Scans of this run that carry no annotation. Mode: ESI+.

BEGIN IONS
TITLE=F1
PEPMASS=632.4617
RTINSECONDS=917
113.054 17
115.073 24
133.078 13
169.110 8
262.086 10
303.120 8
307.215 43
308.209 10
324.201 9
331.196 9
349.113 9
352.141 8
365.246 40
375.242 11
388.098 8
398.114 11
413.112 8
436.219 9
439.187 8
441.301 13
476.185 11
481.335 12
615.431 100
616.438 50
617.438 10
618.396 10
629.347 11
630.345 24
END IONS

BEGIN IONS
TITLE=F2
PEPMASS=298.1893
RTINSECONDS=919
97.004 5
100.072 4
102.049 5
103.052 5
109.080 4
115.059 5
116.056 4
121.098 5
129.057 5
137.059 3
142.082 4
196.111 4
254.077 3
255.171 3
256.196 3
270.128 4
274.094 3
277.047 3
278.123 10
278.206 5
279.114 9
280.284 6
281.113 8
282.132 3
285.130 3
296.019 5
296.139 6
298.190 100
END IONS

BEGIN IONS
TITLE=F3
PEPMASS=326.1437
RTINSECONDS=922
91.053 3
105.065 4
113.036 5
115.061 4
116.055 4
117.052 4
118.064 14
121.081 3
130.067 12
131.068 5
132.079 6
133.065 3
140.047 28
151.082 3
167.055 13
185.096 3
186.079 3
262.108 7
263.123 4
279.101 3
280.137 99
281.137 24
307.119 3
308.102 5
309.119 7
324.083 3
324.207 5
326.148 100
END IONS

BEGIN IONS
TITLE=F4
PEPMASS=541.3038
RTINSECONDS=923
141.082 4
144.081 2
147.093 9
155.084 3
268.090 3
271.711 2
282.118 2
284.092 5
301.101 3
309.150 2
312.125 2
321.144 3
326.149 2
335.223 3
340.149 3
362.156 2
367.198 2
370.172 4
388.188 3
396.138 3
398.335 4
523.291 100
524.290 34
525.292 8
526.089 2
538.280 2
539.260 8
541.301 21
END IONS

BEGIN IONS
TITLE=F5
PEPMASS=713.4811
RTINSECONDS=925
100.039 6
102.093 21
103.091 4
283.124 7
284.099 9
285.105 4
293.088 5
318.066 4
331.072 6
335.105 4
353.246 43
354.246 10
361.245 85
362.243 28
363.250 7
372.099 5
374.151 5
395.129 4
401.240 10
405.307 4
412.316 5
443.247 10
552.940 4
553.360 100
554.362 22
555.362 10
711.419 6
713.476 73
END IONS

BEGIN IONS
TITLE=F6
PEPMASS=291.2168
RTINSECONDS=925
91.055 8
98.088 9
99.038 9
107.081 8
110.100 8
115.068 12
115.957 10
116.051 7
117.042 8
119.082 8
123.103 9
128.059 9
129.062 12
130.065 15
132.066 7
133.961 8
143.079 8
144.065 10
146.094 15
152.059 8
153.072 7
248.177 9
261.103 7
272.124 7
277.008 10
288.283 9
289.085 22
289.291 100
END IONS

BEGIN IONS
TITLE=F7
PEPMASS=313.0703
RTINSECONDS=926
91.043 2
94.056 2
101.053 2
103.047 2
118.034 2
119.081 2
120.079 2
121.993 4
126.020 2
130.061 4
131.082 2
135.123 2
140.113 2
180.018 2
198.011 2
251.054 2
280.016 4
281.009 2
281.097 2
285.250 2
287.108 5
290.117 2
294.903 2
295.089 3
295.236 2
298.036 6
311.125 2
313.073 100
END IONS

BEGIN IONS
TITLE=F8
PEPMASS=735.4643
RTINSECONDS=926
265.133 3
284.108 4
294.243 3
306.108 3
309.163 5
322.190 2
326.143 3
328.159 3
331.196 3
340.155 4
345.113 2
350.117 2
364.098 3
365.206 23
366.225 5
382.224 3
385.158 2
393.243 5
396.247 3
406.217 3
421.253 3
427.197 4
465.230 4
493.323 5
565.355 4
566.344 3
733.448 4
735.456 100
END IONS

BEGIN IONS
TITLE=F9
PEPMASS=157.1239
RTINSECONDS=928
50.139 42
91.670 44
102.037 100
117.683 22
130.041 46
130.403 22
END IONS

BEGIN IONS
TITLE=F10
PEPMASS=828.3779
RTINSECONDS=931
94.064 7
106.069 6
110.095 11
280.126 6
282.124 7
286.212 9
301.145 6
315.150 10
333.170 9
356.213 7
379.249 9
380.180 6
381.191 10
393.227 6
402.213 6
431.264 6
519.143 11
556.336 10
557.340 12
600.283 8
612.260 6
618.331 12
619.325 13
764.371 53
765.383 100
766.377 56
767.372 18
828.380 80
END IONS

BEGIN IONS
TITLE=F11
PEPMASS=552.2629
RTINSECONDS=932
95.008 5
111.045 4
116.081 5
123.097 5
137.070 6
155.065 6
170.079 5
255.084 4
259.106 9
277.124 27
307.103 5
313.131 5
327.140 16
345.153 100
346.170 9
350.271 5
360.166 5
363.164 44
402.146 5
426.105 5
431.192 20
449.192 16
450.205 11
491.211 6
520.247 5
543.525 5
550.293 23
552.270 9
END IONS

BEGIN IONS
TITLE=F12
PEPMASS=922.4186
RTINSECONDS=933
99.083 55
110.095 84
271.181 52
297.153 65
298.160 84
320.089 53
321.085 49
335.320 57
336.159 54
339.212 52
352.227 46
400.163 53
412.155 72
417.183 54
423.152 60
425.284 58
430.096 57
445.151 49
446.133 100
466.319 50
497.171 55
520.164 55
529.240 54
571.395 48
714.377 51
776.394 65
859.433 88
860.423 47
END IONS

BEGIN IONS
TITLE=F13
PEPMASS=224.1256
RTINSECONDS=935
89.043 40
91.051 81
93.052 30
95.080 30
97.100 33
102.052 25
103.044 35
107.057 44
110.987 26
114.051 65
114.104 33
115.054 100
116.036 44
117.059 76
123.042 19
126.045 17
127.053 35
128.063 51
129.061 66
130.060 42
131.990 31
140.081 31
141.057 28
143.059 39
154.062 19
164.046 26
165.076 24
184.851 17
END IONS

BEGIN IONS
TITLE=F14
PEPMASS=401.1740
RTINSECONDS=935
91.052 15
95.016 12
107.080 21
109.065 12
112.067 13
117.068 28
121.066 13
130.073 20
141.081 14
142.070 16
148.046 11
259.052 12
294.149 18
295.181 12
308.197 11
312.148 12
314.084 13
319.169 21
321.228 11
322.133 38
335.118 19
340.146 20
366.128 15
383.159 65
384.233 13
385.197 48
385.303 21
399.332 100
END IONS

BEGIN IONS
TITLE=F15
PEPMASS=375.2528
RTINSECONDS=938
105.066 57
107.064 23
109.063 14
115.083 14
117.059 18
119.090 14
121.058 13
129.072 12
133.099 14
143.082 20
146.103 12
267.171 98
268.164 25
270.221 14
281.181 13
297.224 32
298.220 13
313.220 15
315.112 15
316.138 12
321.209 19
338.141 11
339.224 25
357.168 13
357.239 21
373.103 11
373.264 23
375.250 100
END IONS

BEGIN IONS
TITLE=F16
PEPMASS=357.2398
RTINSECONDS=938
105.069 14
107.070 12
108.080 27
112.996 12
119.052 11
121.064 16
128.066 15
135.046 12
140.048 19
142.070 13
254.056 15
269.109 11
291.210 15
293.154 11
296.206 12
297.042 13
298.150 13
301.172 13
311.188 18
313.223 12
325.144 12
338.160 13
340.105 100
341.090 24
341.187 26
355.086 21
355.271 35
355.439 11
END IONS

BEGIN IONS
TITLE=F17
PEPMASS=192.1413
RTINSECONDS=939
91.050 60
92.052 11
100.071 11
103.049 3
105.068 3
109.058 3
119.047 100
120.052 9
121.062 2
123.066 2
173.022 3
END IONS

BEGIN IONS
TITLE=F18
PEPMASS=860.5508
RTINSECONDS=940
170.080 28
281.228 22
294.146 18
326.082 22
352.087 20
353.122 24
369.301 19
381.099 22
397.196 26
411.198 24
424.172 31
424.278 19
425.182 20
451.237 21
452.176 23
503.467 21
509.223 20
510.233 19
523.248 19
537.367 77
542.227 19
543.259 19
647.104 21
653.084 28
715.608 19
743.069 21
846.564 20
860.554 100
END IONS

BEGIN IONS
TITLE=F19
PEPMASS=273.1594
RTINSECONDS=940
91.052 2
92.049 2
98.004 2
104.060 2
105.066 2
107.063 3
108.076 2
108.994 2
115.051 4
117.075 4
118.038 2
119.057 6
120.049 2
121.076 2
122.078 3
128.053 5
133.068 3
134.071 3
135.088 11
136.091 2
136.997 2
145.074 2
156.048 2
213.110 2
255.133 2
257.118 12
258.143 9
273.159 100
END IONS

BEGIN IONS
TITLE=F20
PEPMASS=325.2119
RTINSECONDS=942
94.062 3
96.041 41
97.036 4
98.059 3
108.044 100
109.047 10
110.057 3
122.057 3
136.114 2
164.107 15
165.114 2
266.173 71
267.172 12
283.197 18
284.203 4
325.210 21
END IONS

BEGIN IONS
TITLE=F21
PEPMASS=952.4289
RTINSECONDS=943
110.094 34
125.107 8
287.148 6
301.153 36
302.153 24
313.149 8
327.167 100
328.176 64
329.175 16
366.179 9
367.180 11
368.194 10
372.148 7
373.132 8
395.168 7
413.171 11
422.183 8
423.293 8
424.275 6
430.173 10
431.177 10
432.174 11
475.166 13
743.384 11
744.362 7
888.394 11
889.434 53
890.430 19
END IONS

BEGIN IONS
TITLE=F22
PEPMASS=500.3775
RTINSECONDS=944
117.091 100
129.065 19
265.813 11
266.147 23
267.158 16
282.126 13
284.175 14
289.107 15
291.213 18
292.223 14
297.192 14
311.148 11
313.108 13
330.159 11
348.161 33
349.241 18
353.177 11
364.134 16
367.270 31
368.376 11
429.045 12
441.189 11
450.142 12
481.287 12
483.253 22
483.349 27
484.332 36
498.266 29
END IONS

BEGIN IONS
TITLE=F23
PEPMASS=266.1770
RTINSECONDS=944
96.038 51
100.020 53
100.070 56
103.061 42
103.983 42
105.066 44
108.048 49
109.050 42
122.059 93
129.087 19
129.174 14
135.090 100
141.047 30
148.093 74
150.089 50
154.055 28
168.065 40
180.087 35
208.124 40
221.160 42
248.125 28
254.105 31
257.312 24
263.031 15
264.082 41
END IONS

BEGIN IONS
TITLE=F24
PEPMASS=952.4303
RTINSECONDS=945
97.071 10
110.096 41
111.094 16
272.124 8
299.165 8
301.153 27
302.153 14
327.167 100
328.172 65
329.175 10
361.146 9
363.139 9
366.182 10
367.179 8
372.151 12
412.181 14
423.282 13
424.283 11
431.179 11
456.147 10
474.157 9
681.395 9
743.367 9
888.434 9
889.435 47
890.432 32
891.436 9
952.433 12
END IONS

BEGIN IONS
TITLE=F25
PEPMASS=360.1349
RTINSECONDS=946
102.086 10
107.083 9
109.076 8
110.059 10
118.054 8
119.039 8
120.082 39
121.106 13
149.051 8
167.114 9
185.075 11
257.136 8
259.137 8
260.097 10
261.150 9
290.074 9
300.146 21
313.000 9
313.170 14
314.006 12
314.123 74
315.141 40
328.075 9
341.198 9
342.183 14
343.150 14
358.157 26
360.132 100
END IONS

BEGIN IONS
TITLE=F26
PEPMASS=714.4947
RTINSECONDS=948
98.093 1
347.186 1
361.240 1
375.258 1
541.358 1
714.490 100
END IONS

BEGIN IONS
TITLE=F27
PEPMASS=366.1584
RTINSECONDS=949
91.052 2
100.073 2
107.035 4
109.043 3
119.061 2
121.064 2
129.076 3
131.072 2
132.085 2
134.046 23
140.019 2
165.023 2
182.050 11
250.110 25
251.110 4
252.102 3
267.141 2
283.101 2
285.209 3
298.091 3
299.093 2
308.146 3
320.251 2
335.118 2
346.239 8
347.233 3
364.182 2
366.160 100
END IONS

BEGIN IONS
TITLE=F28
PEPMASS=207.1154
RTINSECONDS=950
101.035 8
102.041 37
103.046 50
104.045 36
105.853 14
109.011 29
110.074 42
115.050 37
120.077 82
121.077 32
122.022 32
122.885 13
123.081 11
128.043 30
129.046 42
130.040 32
131.045 32
145.077 21
147.058 24
152.059 100
169.072 28
178.078 30
END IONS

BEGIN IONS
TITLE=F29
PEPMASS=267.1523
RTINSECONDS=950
94.058 28
107.070 36
108.038 39
109.109 8
117.050 21
120.034 19
122.062 100
122.138 7
123.066 34
127.077 24
132.086 30
133.082 10
146.045 19
150.086 52
151.087 32
155.107 32
196.041 5
251.083 5
265.160 23
265.285 7
267.154 91
END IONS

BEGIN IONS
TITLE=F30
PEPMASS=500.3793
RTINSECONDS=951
115.069 15
117.088 100
130.063 6
266.144 6
267.104 7
275.037 5
280.090 6
284.086 5
291.212 22
292.213 7
299.151 6
309.230 26
335.107 5
339.107 6
349.259 8
367.272 10
370.194 6
388.176 7
401.211 5
420.193 10
425.311 10
463.158 14
481.170 54
482.168 19
483.167 7
483.347 60
484.352 24
498.289 13
END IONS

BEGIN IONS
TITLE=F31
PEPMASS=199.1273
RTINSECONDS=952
91.049 50
92.058 13
93.062 12
94.063 16
95.051 12
102.037 16
104.045 12
105.057 30
106.063 17
107.057 46
108.059 21
115.059 62
116.053 45
120.083 15
121.073 100
122.051 13
123.085 17
127.047 11
128.058 75
128.950 8
129.061 44
135.110 11
139.086 21
140.088 12
168.066 7
182.087 9
184.099 12
199.131 41
END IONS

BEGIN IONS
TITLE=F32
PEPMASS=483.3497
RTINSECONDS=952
86.097 16
115.060 18
117.078 21
141.057 25
191.021 15
258.117 15
266.147 100
267.167 58
276.123 18
284.157 36
285.068 16
288.112 16
299.077 15
309.181 21
312.150 16
334.154 18
339.176 35
350.156 25
353.245 35
353.366 16
360.204 16
364.143 25
375.161 16
380.278 16
393.141 15
425.170 19
467.223 27
481.289 27
END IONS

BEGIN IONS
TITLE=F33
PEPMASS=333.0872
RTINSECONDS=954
98.057 9
105.056 6
117.080 6
130.068 37
131.049 6
135.086 6
146.077 5
156.055 6
171.082 14
199.077 9
244.090 16
258.083 18
259.082 26
260.087 9
268.190 7
270.101 6
287.079 36
287.250 8
288.077 7
291.207 6
299.103 6
305.087 100
306.079 12
314.135 26
315.086 11
316.101 7
331.201 11
333.089 77
END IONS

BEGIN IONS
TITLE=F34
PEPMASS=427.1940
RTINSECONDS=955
98.059 1
110.053 1
257.108 3
266.157 1
266.723 1
279.157 1
287.148 1
298.114 1
309.133 2
313.114 2
323.149 15
327.139 14
328.147 7
334.104 2
338.074 1
341.170 3
352.257 1
369.111 1
375.226 1
381.295 1
383.153 2
408.289 1
412.109 1
412.198 1
424.911 1
425.023 1
425.276 4
427.192 100
END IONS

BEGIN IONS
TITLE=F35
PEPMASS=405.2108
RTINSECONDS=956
96.011 28
101.078 25
110.062 68
135.111 25
162.048 26
262.095 36
263.078 57
270.098 37
272.118 27
273.132 31
281.081 41
285.123 36
287.144 36
288.099 100
309.091 71
319.173 33
349.043 26
357.230 30
360.895 26
362.159 39
372.128 28
375.181 30
386.174 30
387.144 26
388.232 26
389.252 30
389.348 25
403.265 48
END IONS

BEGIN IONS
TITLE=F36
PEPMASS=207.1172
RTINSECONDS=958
78.899 12
91.048 65
94.021 36
95.997 25
97.005 100
97.976 8
103.049 29
104.045 10
105.065 61
109.071 20
112.035 55
114.966 5
115.050 57
119.897 8
120.036 36
121.035 20
122.096 34
124.073 17
125.003 73
129.051 23
131.072 20
136.019 37
145.105 13
162.076 29
162.159 8
178.057 22
179.029 26
180.054 27
END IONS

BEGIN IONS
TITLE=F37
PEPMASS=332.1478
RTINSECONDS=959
91.047 2
93.065 2
95.004 3
104.055 3
105.067 5
107.070 3
113.110 2
117.055 6
118.058 3
130.054 2
132.083 3
145.111 2
157.057 3
188.068 3
262.178 2
272.133 2
287.087 4
297.080 2
305.085 2
313.767 3
314.139 100
315.137 24
316.146 8
330.116 3
332.146 28
END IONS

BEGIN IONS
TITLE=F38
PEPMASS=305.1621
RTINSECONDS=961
103.050 11
107.048 29
108.077 8
115.053 29
118.056 20
119.064 9
123.045 10
128.071 11
132.080 11
137.060 10
140.077 17
153.062 10
205.075 11
257.095 12
261.059 12
271.094 9
272.871 8
273.049 14
274.078 16
279.070 100
286.178 9
287.037 9
287.117 8
289.057 18
289.125 10
290.101 8
303.193 9
303.350 8
END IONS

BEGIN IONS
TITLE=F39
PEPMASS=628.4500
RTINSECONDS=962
91.054 6
98.096 6
105.063 10
108.041 6
130.039 7
273.109 7
291.243 6
300.079 6
320.113 8
328.078 5
329.161 5
333.197 7
374.159 6
381.156 7
382.227 6
408.134 8
497.273 5
545.327 6
583.505 5
608.309 7
610.398 8
611.200 8
611.397 6
615.419 9
625.340 8
626.207 10
626.403 11
628.447 100
END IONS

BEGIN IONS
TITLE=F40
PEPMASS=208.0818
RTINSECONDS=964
89.037 11
93.051 11
95.002 12
96.001 25
97.008 82
103.042 11
104.046 49
106.070 12
115.053 100
117.051 13
119.033 55
120.042 13
121.093 18
123.993 44
125.000 19
126.994 9
129.043 9
131.036 12
135.078 12
140.040 13
142.070 11
143.073 12
165.016 24
166.024 10
169.072 16
178.025 21
185.784 10
192.061 10
END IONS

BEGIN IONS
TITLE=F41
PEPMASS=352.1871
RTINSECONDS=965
94.023 24
95.004 9
102.087 13
106.068 8
108.034 10
109.104 7
112.039 100
113.048 7
121.044 8
122.026 19
125.060 7
126.048 14
136.070 7
140.038 20
148.081 8
193.095 9
228.087 7
275.108 7
279.075 7
292.088 9
292.138 9
293.109 8
302.115 7
318.122 13
318.202 15
332.215 13
339.276 13
350.220 12
END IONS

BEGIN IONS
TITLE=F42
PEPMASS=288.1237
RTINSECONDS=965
99.088 2
100.077 2
105.062 4
108.040 2
109.094 2
119.080 1
121.062 4
122.080 1
123.075 2
123.128 2
124.110 2
129.105 1
133.052 1
160.108 2
254.072 2
256.084 1
257.062 9
258.067 7
259.079 4
268.263 3
269.261 3
272.095 11
273.097 22
273.905 1
274.113 4
280.125 1
286.289 2
288.123 100
END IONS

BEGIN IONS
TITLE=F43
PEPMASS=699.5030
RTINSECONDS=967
100.037 20
102.087 26
201.116 3
339.261 45
340.266 10
345.248 12
347.227 75
348.227 14
349.210 5
355.256 24
356.266 4
361.241 95
362.244 16
367.243 4
385.241 12
401.241 4
414.327 7
415.334 4
427.201 7
429.224 4
443.247 4
473.372 5
539.380 100
540.381 28
541.362 7
555.372 65
556.377 13
699.505 40
END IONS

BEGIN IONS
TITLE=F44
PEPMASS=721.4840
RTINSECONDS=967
279.238 6
322.178 2
337.200 2
349.202 3
351.202 3
352.192 2
353.226 2
365.223 6
366.229 2
369.220 2
374.165 3
377.223 1
379.245 5
380.264 2
390.259 1
393.230 2
395.235 3
407.218 2
414.330 2
421.251 2
427.199 4
465.239 2
479.367 3
495.358 2
549.348 1
550.369 2
561.351 1
721.480 100
END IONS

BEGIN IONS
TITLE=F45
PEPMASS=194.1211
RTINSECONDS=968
91.052 54
92.044 36
95.045 28
96.040 100
97.039 24
103.056 33
104.044 49
105.071 56
106.070 34
108.038 7
109.034 41
110.050 46
112.058 33
114.036 21
117.055 44
119.037 52
120.045 52
121.074 44
122.055 92
129.984 44
133.041 32
134.075 53
135.074 53
137.112 36
146.066 33
147.066 93
152.006 36
END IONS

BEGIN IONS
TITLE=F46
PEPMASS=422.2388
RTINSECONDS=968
101.057 100
105.061 5
124.078 3
135.070 3
169.087 3
206.131 2
287.150 14
301.154 5
305.156 10
306.148 2
319.165 3
358.218 2
369.180 3
382.136 3
390.186 2
392.170 3
405.136 2
406.133 2
419.077 2
420.152 3
420.298 5
420.438 2
422.244 5
END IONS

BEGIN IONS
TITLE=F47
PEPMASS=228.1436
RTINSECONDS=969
91.048 68
93.061 27
94.056 19
96.036 11
96.093 11
103.050 14
105.036 100
106.058 47
107.077 14
108.076 24
115.052 74
116.055 45
118.068 10
121.072 18
122.059 35
123.055 18
126.034 11
127.047 13
128.063 42
129.058 15
132.078 12
134.063 29
144.068 16
150.085 25
156.093 18
194.096 11
210.118 10
211.082 38
END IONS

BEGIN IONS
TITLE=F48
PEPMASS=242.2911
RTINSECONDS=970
102.029 43
105.064 57
106.938 12
107.056 34
110.883 6
121.073 100
122.106 10
128.058 30
129.067 37
130.155 40
131.048 8
131.992 6
133.821 8
141.973 58
166.089 24
240.137 48
END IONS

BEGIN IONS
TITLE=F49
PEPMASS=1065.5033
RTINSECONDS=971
110.090 9
156.005 6
314.137 8
332.168 5
370.188 6
383.198 10
414.235 52
415.242 8
417.184 5
423.273 4
440.250 71
441.257 21
466.243 4
474.227 5
479.265 11
480.249 5
486.232 6
525.262 14
526.265 8
543.269 4
553.269 5
569.239 10
587.248 5
837.455 9
838.448 4
1001.501 17
1002.510 15
1065.515 100
END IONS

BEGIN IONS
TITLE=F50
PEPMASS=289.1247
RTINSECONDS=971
91.049 36
103.051 40
106.076 72
109.033 22
109.100 48
115.049 93
116.053 31
120.038 40
121.081 86
122.081 99
128.061 26
129.989 29
135.111 30
159.073 35
164.040 37
204.070 32
248.109 22
256.988 29
270.109 25
270.257 25
272.090 45
272.217 33
273.097 100
274.100 41
275.215 45
281.996 24
287.076 36
287.269 39
END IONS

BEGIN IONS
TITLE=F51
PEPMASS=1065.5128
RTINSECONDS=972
110.095 13
111.088 5
156.016 8
314.140 13
383.195 14
414.232 35
415.244 16
423.278 5
440.253 98
441.255 29
458.208 5
466.250 6
474.230 8
479.270 11
480.270 6
484.232 9
485.226 5
525.269 8
543.259 8
569.241 10
587.240 10
589.238 5
708.433 4
837.456 6
838.459 7
1001.508 17
1002.524 12
1065.511 100
END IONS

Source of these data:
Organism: Bacteria (unidentified marine isolate)
Mass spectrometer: micrOTOF-Q II
Study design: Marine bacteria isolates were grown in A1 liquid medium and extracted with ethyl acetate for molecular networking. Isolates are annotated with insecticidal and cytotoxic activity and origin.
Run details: method: C18 reverse phase, ESI positive, micrOTOF-Q II; medium: A1 liquid medium; material: bacterial culture extract; extract: ethyl acetate; insecticidal activity class: C
Data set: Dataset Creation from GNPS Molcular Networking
